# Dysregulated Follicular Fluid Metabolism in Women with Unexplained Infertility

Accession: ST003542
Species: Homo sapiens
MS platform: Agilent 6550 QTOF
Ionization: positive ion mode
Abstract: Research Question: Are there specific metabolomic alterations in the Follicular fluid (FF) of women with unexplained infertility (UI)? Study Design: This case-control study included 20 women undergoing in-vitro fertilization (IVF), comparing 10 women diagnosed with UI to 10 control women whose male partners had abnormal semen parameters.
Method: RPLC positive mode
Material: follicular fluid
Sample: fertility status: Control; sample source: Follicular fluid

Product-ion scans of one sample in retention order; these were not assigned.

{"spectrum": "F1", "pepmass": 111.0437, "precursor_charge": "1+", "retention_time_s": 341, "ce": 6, "x": [110.0588,110.9565,111.0434,111.0815,111.0985], "y": [1,1,100,2,1]}

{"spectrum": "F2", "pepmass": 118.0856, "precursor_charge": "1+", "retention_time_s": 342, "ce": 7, "x": [101.0164,118.0856], "y": [3,100]}

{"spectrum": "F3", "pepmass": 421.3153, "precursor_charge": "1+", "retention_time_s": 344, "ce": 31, "x": [209.1268,292.1997,293.1866,302.1844,376.2578,377.2599], "y": [6,9,9,16,100,26]}

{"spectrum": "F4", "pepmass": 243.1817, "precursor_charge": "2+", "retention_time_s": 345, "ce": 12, "x": [102.0911,123.1154,128.1069,135.0434,162.1353,184.1657,243.1811,302.1950,303.2000,424.3031], "y": [100,22,3,6,4,5,28,48,5,3]}

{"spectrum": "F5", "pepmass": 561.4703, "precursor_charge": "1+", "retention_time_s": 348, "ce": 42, "x": [101.0234,102.0880,113.0685,114.1335,127.1457,140.9022,183.1175,184.1282,202.1021,376.2574], "y": [4,18,7,6,3,8,13,9,11,100]}

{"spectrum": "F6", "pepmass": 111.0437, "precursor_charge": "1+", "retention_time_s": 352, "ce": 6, "x": [110.0698,111.0434,111.0794], "y": [1,100,3]}

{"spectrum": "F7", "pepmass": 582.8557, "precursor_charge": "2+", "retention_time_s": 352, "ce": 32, "x": [302.1838,395.2297,395.7314,414.2032], "y": [5,100,31,7]}

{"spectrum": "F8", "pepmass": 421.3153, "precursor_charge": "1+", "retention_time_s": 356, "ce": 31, "x": [209.1267,292.2000,293.1863,302.1840,303.1885,376.2576,377.2612], "y": [7,11,8,14,3,100,27]}

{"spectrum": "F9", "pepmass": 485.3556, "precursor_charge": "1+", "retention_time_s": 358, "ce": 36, "x": [102.0908,103.0928,108.0809,123.1169,128.1048,139.1331,184.1668,185.1733,202.1032,302.0983,302.1938,345.2393,376.2522,485.3550], "y": [100,9,18,8,4,6,8,5,14,3,4,4,10,8]}

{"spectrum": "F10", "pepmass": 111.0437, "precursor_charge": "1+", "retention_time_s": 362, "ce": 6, "x": [111.0434,111.0803,111.1173], "y": [100,2,1]}

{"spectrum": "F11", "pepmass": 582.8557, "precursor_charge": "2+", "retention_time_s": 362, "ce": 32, "x": [395.2304,395.7317,414.2036], "y": [100,16,4]}

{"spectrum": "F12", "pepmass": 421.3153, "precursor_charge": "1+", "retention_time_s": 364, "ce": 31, "x": [209.1272,292.2010,293.1873,302.1844,358.2461,376.2575,377.2610], "y": [10,8,5,19,3,100,23]}

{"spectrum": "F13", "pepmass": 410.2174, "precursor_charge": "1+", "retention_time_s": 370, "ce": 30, "x": [209.1282,210.1304,242.1038,243.0903,276.1739,292.1992,293.1977,294.1896,302.1840,303.1885,304.1911,326.1608,327.1438,336.1442,376.2563,377.2600,378.2627,410.2170], "y": [8,7,4,4,4,8,11,10,17,17,4,13,4,10,41,100,16,23]}

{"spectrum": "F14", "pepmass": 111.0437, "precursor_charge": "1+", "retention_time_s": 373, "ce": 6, "x": [111.0432,111.0809,111.0989,111.1136], "y": [100,2,2,1]}

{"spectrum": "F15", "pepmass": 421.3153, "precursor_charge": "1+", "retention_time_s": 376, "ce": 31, "x": [209.1262,292.1991,293.1844,302.1846,303.1871,376.2582,377.2609], "y": [5,7,12,17,4,100,37]}

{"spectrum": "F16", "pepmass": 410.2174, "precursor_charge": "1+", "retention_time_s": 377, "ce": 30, "x": [119.0838,125.0938,126.0535,160.0146,209.1313,210.1066,220.1121,242.1059,243.0879,273.1539,274.1893,277.1396,291.1865,292.1985,293.1947,294.1905,302.1839,303.1873,326.1594,327.1504,336.1452,337.1502,374.2409,376.2562,377.1792,377.2604,378.2613,410.2163], "y": [3,5,4,4,8,4,6,17,30,7,3,3,5,15,12,9,32,9,43,9,22,6,3,29,3,100,18,39]}

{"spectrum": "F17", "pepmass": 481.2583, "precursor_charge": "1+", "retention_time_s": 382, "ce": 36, "x": [100.0387,104.0705,107.0476,124.9363,126.0990,137.0932,141.0504,152.0755,214.1213,260.1476,272.1235,274.1552,286.0920,288.9798,291.2079,306.2079,310.2173,354.2104,357.1396,376.2469,378.2538,393.2117,417.1918,433.2861,479.2408,479.2812,479.4496,481.2574], "y": [8,4,4,4,10,7,7,9,4,3,4,6,4,4,4,6,3,8,4,3,9,4,5,3,6,100,5,77]}

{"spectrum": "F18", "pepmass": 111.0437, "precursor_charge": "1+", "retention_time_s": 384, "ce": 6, "x": [110.0694,110.1028,111.0432,111.0809], "y": [3,1,100,4]}

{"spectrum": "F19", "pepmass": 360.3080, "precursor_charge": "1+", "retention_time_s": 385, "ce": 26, "x": [107.0837,109.1001,111.0806,120.0774,121.1008,135.1143,145.0446,153.1217,157.0865,159.1193,161.0272,161.0699,161.0919,179.1386,186.8263,191.0520,191.1784,219.1322,240.2295,265.0999,272.1339,276.1728,303.0903,306.1720,311.1402,331.2226,341.2484,342.1808], "y": [63,30,59,46,100,42,39,25,26,23,47,41,36,60,31,46,41,27,37,38,29,39,75,33,37,42,25,35]}

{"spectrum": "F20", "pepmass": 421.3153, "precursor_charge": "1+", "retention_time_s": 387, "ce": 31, "x": [209.1271,275.1723,292.2001,293.1843,302.1837,358.2454,376.2573,377.2598], "y": [8,5,14,7,9,4,100,35]}

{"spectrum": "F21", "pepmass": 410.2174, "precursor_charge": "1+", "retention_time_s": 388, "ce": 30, "x": [107.0834,123.0554,163.1152,191.1158,209.1276,219.1313,242.1024,243.0874,244.0910,273.1586,275.1711,290.1771,293.1819,294.1844,302.1834,303.1867,308.1935,326.1600,327.1416,327.1615,336.1453,343.2219,374.2394,376.2579,377.2599,378.2620,390.2685,410.2156], "y": [8,5,5,5,11,8,12,13,13,10,6,7,8,11,12,11,9,59,17,12,33,9,7,36,77,24,5,100]}

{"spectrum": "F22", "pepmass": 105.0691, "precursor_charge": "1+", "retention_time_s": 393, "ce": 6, "x": [103.0525,105.0688], "y": [7,100]}

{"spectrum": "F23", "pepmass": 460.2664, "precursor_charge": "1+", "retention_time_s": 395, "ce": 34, "x": [107.0840,111.0427,119.0849,120.0873,126.0993,135.0800,136.0824], "y": [12,4,100,8,3,43,6]}

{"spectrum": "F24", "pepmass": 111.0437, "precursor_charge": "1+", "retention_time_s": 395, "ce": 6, "x": [108.0875,111.0437], "y": [2,100]}

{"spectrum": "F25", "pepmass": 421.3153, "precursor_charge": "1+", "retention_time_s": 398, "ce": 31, "x": [209.1257,292.2014,293.1838,302.1847,303.1859,376.2580,377.2599], "y": [7,7,9,16,3,100,28]}

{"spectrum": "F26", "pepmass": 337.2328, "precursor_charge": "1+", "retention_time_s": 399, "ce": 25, "x": [108.0694,114.0910,125.0921,127.0354,129.0495,147.0817,161.0931,168.0747,173.1300,184.0410,199.1325,218.0911,222.1472,230.0437,246.0976,254.1172,255.0776,259.2049,264.0985,268.1796,273.0896,274.0801,277.0519,279.0432,292.0843,302.0724,321.2277,337.2332], "y": [2,4,1,19,7,4,4,2,2,2,4,2,5,2,5,4,6,2,4,3,1,3,2,2,2,2,2,100]}

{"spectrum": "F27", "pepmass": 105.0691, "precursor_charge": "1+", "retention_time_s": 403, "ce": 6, "x": [103.0543,105.0690], "y": [3,100]}

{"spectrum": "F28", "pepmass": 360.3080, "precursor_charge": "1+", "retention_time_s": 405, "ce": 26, "x": [121.1008,135.1167,183.1755,193.0803,211.1222,240.2276,244.1156,257.1853,275.1711,285.1566,333.0060,343.1811], "y": [41,100,34,49,11,82,47,62,30,21,56,39]}

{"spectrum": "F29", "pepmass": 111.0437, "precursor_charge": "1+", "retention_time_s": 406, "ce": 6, "x": [111.0430,111.0788], "y": [100,5]}

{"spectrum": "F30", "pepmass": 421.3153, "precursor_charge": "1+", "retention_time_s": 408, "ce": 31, "x": [209.1254,275.1713,292.1999,293.1849,302.1841,303.1896,376.2575,377.2605], "y": [6,4,11,9,23,4,100,34]}

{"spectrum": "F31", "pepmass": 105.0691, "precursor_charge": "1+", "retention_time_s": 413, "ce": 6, "x": [103.0532,105.0686], "y": [12,100]}

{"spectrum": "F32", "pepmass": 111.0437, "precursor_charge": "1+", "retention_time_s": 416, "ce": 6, "x": [111.0435,111.0808], "y": [100,3]}

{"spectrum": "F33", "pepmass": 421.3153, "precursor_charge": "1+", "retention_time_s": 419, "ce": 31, "x": [209.1270,218.1274,292.1992,293.1834,302.1845,303.1897,376.2564,377.2603], "y": [5,3,8,10,23,6,100,37]}

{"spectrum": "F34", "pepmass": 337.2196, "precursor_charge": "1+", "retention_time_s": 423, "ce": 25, "x": [107.0861,112.1249,126.1226,127.0355,129.0492,133.0799,136.0533,139.0760,140.1132,145.0293,147.1155,163.0709,163.0885,163.1111,186.0717,191.1784,230.1234,239.0626,263.0354,263.0940,277.0482,279.1629,281.0486,290.1836,293.1687,301.0207,301.2032,320.2216], "y": [31,20,22,39,29,28,16,66,45,75,24,22,22,22,100,20,28,21,9,56,51,14,36,14,18,14,33,21]}

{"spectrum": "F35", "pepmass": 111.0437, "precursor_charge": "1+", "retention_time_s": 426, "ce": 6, "x": [111.0437,111.0783], "y": [100,2]}

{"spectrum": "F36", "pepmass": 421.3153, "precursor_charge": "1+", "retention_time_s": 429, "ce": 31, "x": [209.1270,292.1992,293.1842,302.1841,303.1877,376.2577,377.2585], "y": [5,8,10,16,4,100,20]}

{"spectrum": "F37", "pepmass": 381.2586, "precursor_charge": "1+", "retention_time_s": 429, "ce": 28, "x": [127.0321,129.0460,149.1335,163.0717,171.0612,172.0685,173.0755,212.1343,277.0455,284.8687,303.0804,303.1812,327.2479,339.0709,379.2634,379.2974,381.2578], "y": [7,4,9,5,100,5,13,4,3,4,3,3,3,4,6,4,78]}

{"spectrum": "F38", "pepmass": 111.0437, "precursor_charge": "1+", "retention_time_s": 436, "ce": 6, "x": [111.0436,111.0778], "y": [100,2]}

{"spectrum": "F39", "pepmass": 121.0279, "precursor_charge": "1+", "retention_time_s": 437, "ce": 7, "x": [103.0532,121.0285], "y": [1,100]}

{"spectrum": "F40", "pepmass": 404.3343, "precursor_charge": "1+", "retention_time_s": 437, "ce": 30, "x": [105.0696,106.0730,107.0838,119.0484,120.0528,121.0625,125.0921,125.1274,131.0634,133.0841,135.1165,147.0649,147.0817,148.1226,157.1223,165.0874,197.1471,203.8187,211.1475,217.0535,219.0752,238.9118,247.1258,250.7964,310.1398,366.0616,373.1032,374.0928], "y": [72,12,25,100,9,69,23,8,13,30,40,36,35,13,17,17,4,8,16,21,20,19,7,5,13,3,12,18]}

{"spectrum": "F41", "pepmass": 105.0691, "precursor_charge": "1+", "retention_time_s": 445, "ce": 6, "x": [103.0530,105.0687], "y": [9,100]}

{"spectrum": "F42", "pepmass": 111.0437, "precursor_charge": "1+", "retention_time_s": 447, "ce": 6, "x": [110.0979,111.0432,111.0792], "y": [1,100,1]}

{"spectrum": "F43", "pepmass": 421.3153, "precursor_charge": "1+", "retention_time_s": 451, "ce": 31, "x": [209.1273,275.1733,292.1987,293.1831,294.1891,302.1844,358.2440,376.2572,377.2592], "y": [6,6,10,8,3,18,3,100,40]}

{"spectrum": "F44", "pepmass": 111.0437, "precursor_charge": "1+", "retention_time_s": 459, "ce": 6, "x": [110.0223,110.8824,110.9367,111.0439,111.0791], "y": [1,1,1,100,4]}

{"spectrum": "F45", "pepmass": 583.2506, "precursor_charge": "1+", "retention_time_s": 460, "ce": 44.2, "x": [102.0901,140.1417,144.0984,145.0450,148.1188,159.0633,197.0738,224.0918,225.1000,237.0995,251.1141,252.1207,253.0962,267.1080,269.1261,279.1112,280.0923,297.1223,299.1384,359.1966,397.2077,405.1307,435.1810,449.1886,450.2018,465.2167,495.1930,581.2619], "y": [8,6,10,5,6,7,8,6,6,6,8,14,9,10,11,14,6,100,11,6,8,7,6,5,10,6,5,9]}

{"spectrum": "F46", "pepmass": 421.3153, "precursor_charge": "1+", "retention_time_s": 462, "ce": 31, "x": [209.1272,218.1278,275.1721,292.1986,293.1855,294.1848,302.1837,303.1851,358.2461,376.2569,377.2587], "y": [5,3,7,17,12,3,17,6,3,100,25]}

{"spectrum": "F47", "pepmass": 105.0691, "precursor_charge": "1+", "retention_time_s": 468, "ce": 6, "x": [103.0532,105.0685], "y": [2,100]}

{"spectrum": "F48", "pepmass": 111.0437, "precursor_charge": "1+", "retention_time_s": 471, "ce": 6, "x": [110.0334,110.0603,111.0203,111.0439,111.0840], "y": [1,2,1,100,1]}

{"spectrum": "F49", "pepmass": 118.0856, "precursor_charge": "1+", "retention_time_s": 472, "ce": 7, "x": [117.0672,118.0637,118.0856], "y": [5,11,100]}

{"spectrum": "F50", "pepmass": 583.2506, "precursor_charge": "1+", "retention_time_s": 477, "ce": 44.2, "x": [115.9996,119.0478,119.0857,156.0807,174.1097,180.0765,184.1087,209.0999,225.1002,237.1007,252.1274,253.0998,267.1120,269.1271,270.1299,275.1317,297.1219,300.1089,344.1714,376.1701,406.1758,412.0930,435.1799,465.2207,477.2300,519.1912,523.2291,550.1859], "y": [5,6,4,5,5,8,7,5,8,6,6,4,5,6,11,4,100,7,6,5,4,5,5,13,9,5,5,5]}

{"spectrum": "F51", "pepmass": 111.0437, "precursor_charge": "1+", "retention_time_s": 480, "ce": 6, "x": [110.0698,111.0437,111.0783,111.1039], "y": [1,100,7,1]}
